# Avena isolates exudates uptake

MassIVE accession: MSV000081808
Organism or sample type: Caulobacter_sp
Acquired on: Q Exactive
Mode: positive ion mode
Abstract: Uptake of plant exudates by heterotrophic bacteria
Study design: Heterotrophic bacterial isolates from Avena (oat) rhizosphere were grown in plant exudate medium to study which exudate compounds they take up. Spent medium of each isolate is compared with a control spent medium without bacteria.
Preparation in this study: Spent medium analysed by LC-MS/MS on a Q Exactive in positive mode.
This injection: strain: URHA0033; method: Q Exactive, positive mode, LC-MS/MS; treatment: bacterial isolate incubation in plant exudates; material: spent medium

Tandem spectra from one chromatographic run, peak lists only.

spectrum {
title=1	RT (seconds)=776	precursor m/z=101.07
55.0554 [10%]
59.0615 [100%]
83.0865 [13%]
101.0720 [8%]
}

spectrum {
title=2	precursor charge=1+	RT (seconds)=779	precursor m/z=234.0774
84.0871 [4%]
87.9529 [4%]
88.0222 [5%]
112.0742 [20%]
144.9937 [100%]
179.1077 [5%]
209.1479 [5%]
212.8411 [5%]
230.9242 [5%]
234.0775 [98%]
}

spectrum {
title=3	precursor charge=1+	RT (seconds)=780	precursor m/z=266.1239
182.0823 [4%]
230.1033 [15%]
248.1138 [100%]
249.1173 [6%]
266.1243 [28%]
}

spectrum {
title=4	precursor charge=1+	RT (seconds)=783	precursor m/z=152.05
58.0662 [10%]
59.0741 [18%]
123.0444 [2%]
152.0479 [100%]
}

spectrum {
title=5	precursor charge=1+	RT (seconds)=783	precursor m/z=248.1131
86.0609 [4%]
87.0451 [5%]
97.0293 [2%]
98.0609 [8%]
116.0712 [9%]
124.0553 [2%]
127.0121 [2%]
144.0663 [2%]
177.8955 [2%]
182.0821 [13%]
212.0930 [2%]
230.1034 [24%]
248.1136 [100%]
}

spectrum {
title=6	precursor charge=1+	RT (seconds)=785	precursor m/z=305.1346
186.0767 [100%]
211.1085 [14%]
219.1751 [14%]
269.1136 [29%]
305.1352 [82%]
}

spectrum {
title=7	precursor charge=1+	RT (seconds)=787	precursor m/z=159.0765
70.0662 [100%]
113.0717 [94%]
114.0558 [25%]
115.0873 [13%]
159.0771 [48%]
}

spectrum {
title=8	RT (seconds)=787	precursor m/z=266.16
182.0821 [5%]
230.1033 [12%]
248.1137 [100%]
249.1168 [5%]
266.1606 [87%]
}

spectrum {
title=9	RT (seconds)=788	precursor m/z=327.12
98.9850 [35%]
116.9959 [2%]
174.9926 [23%]
208.0594 [10%]
225.0857 [3%]
251.0011 [8%]
309.1071 [29%]
310.1107 [1%]
327.1171 [100%]
}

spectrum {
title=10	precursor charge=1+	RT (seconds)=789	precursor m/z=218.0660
84.0452 [3%]
111.0446 [5%]
155.0709 [9%]
173.0816 [9%]
182.0454 [16%]
200.0562 [64%]
218.0668 [100%]
}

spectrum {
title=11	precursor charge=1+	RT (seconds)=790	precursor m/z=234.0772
112.0740 [20%]
144.9935 [82%]
234.0775 [100%]
}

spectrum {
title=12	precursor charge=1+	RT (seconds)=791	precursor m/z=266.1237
182.0813 [5%]
230.1028 [14%]
241.9889 [11%]
248.1138 [100%]
249.1166 [7%]
266.1249 [25%]
}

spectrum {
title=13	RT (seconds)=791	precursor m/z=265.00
223.9774 [42%]
230.1030 [16%]
241.9881 [84%]
248.1139 [100%]
256.0033 [28%]
}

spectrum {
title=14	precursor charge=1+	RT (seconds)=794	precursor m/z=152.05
53.9836 [1%]
58.0663 [11%]
59.0741 [19%]
72.9603 [1%]
89.0609 [2%]
124.0770 [2%]
134.0607 [2%]
152.0479 [100%]
}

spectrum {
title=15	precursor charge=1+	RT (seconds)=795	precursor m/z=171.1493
72.0454 [26%]
83.0865 [6%]
89.0719 [55%]
171.1499 [100%]
}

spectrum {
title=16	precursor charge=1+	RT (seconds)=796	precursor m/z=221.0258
62.9829 [5%]
87.9779 [15%]
105.0043 [9%]
117.9882 [33%]
142.9837 [5%]
160.9940 [100%]
221.0273 [8%]
}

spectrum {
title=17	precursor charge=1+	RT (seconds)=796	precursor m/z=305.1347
186.0768 [100%]
187.0811 [5%]
211.1087 [19%]
219.1758 [8%]
269.1143 [31%]
305.1353 [94%]
}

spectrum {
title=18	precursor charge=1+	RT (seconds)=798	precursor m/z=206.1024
60.0455 [2%]
80.0505 [2%]
110.0609 [3%]
116.0536 [3%]
122.0607 [4%]
134.0608 [1%]
140.0710 [3%]
149.0240 [4%]
150.0271 [1%]
152.0713 [4%]
170.0819 [13%]
171.0854 [1%]
188.0926 [18%]
206.1032 [100%]
}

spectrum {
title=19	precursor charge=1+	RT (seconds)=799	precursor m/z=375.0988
83.0226 [48%]
139.0120 [20%]
161.0524 [5%]
199.0446 [100%]
215.0742 [5%]
}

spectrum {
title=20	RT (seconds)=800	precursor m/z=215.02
74.0976 [69%]
98.9965 [100%]
116.0530 [9%]
155.0929 [10%]
161.0412 [15%]
161.0527 [13%]
168.2084 [10%]
179.0621 [11%]
184.9961 [9%]
197.0908 [10%]
198.0778 [20%]
}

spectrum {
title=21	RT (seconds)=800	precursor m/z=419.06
85.1022 [4%]
117.9883 [4%]
149.0239 [5%]
160.9940 [28%]
221.0265 [100%]
316.0246 [5%]
359.0312 [25%]
419.0632 [31%]
}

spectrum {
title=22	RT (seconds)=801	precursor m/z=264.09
130.0505 [52%]
184.0614 [27%]
202.0718 [100%]
203.0762 [4%]
223.9778 [23%]
241.9884 [55%]
256.0038 [17%]
}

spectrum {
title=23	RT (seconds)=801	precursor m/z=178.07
61.0408 [100%]
74.0247 [11%]
88.0225 [6%]
117.0302 [18%]
134.0568 [9%]
}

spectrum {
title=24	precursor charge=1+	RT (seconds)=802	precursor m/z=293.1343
88.0401 [5%]
114.0557 [16%]
116.0714 [28%]
130.0869 [5%]
132.0662 [20%]
160.0609 [3%]
174.0766 [25%]
181.0987 [3%]
197.0930 [33%]
215.1038 [31%]
239.1020 [18%]
275.1250 [69%]
276.1458 [3%]
293.1357 [100%]
}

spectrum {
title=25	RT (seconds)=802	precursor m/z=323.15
98.0609 [8%]
142.0871 [5%]
146.0818 [5%]
186.0768 [73%]
190.0540 [14%]
204.0876 [17%]
211.1085 [51%]
269.1143 [100%]
270.1186 [5%]
305.1359 [54%]
323.1461 [90%]
}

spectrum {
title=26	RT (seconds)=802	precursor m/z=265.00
122.0720 [4%]
184.0608 [23%]
202.0719 [65%]
203.0743 [5%]
223.9778 [40%]
230.1030 [10%]
241.9884 [100%]
248.1140 [74%]
256.0035 [27%]
}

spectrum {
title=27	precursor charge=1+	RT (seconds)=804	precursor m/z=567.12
159.0197 [52%]
177.0302 [52%]
189.0303 [7%]
219.0516 [16%]
231.0524 [100%]
249.0625 [18%]
287.0421 [23%]
331.0302 [36%]
332.0149 [6%]
374.0368 [20%]
391.0651 [83%]
}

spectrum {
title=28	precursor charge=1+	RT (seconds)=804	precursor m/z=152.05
58.0663 [14%]
59.0741 [18%]
134.0601 [2%]
144.9792 [1%]
152.0477 [100%]
}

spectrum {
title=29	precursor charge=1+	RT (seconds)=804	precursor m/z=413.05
194.9700 [6%]
211.9971 [5%]
236.9914 [42%]
255.0018 [43%]
292.9816 [52%]
297.0224 [16%]
310.9932 [10%]
353.0143 [100%]
413.0467 [71%]
}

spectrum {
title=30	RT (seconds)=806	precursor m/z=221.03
87.9779 [14%]
105.0043 [10%]
117.9882 [33%]
142.9836 [4%]
160.9940 [100%]
221.0267 [11%]
}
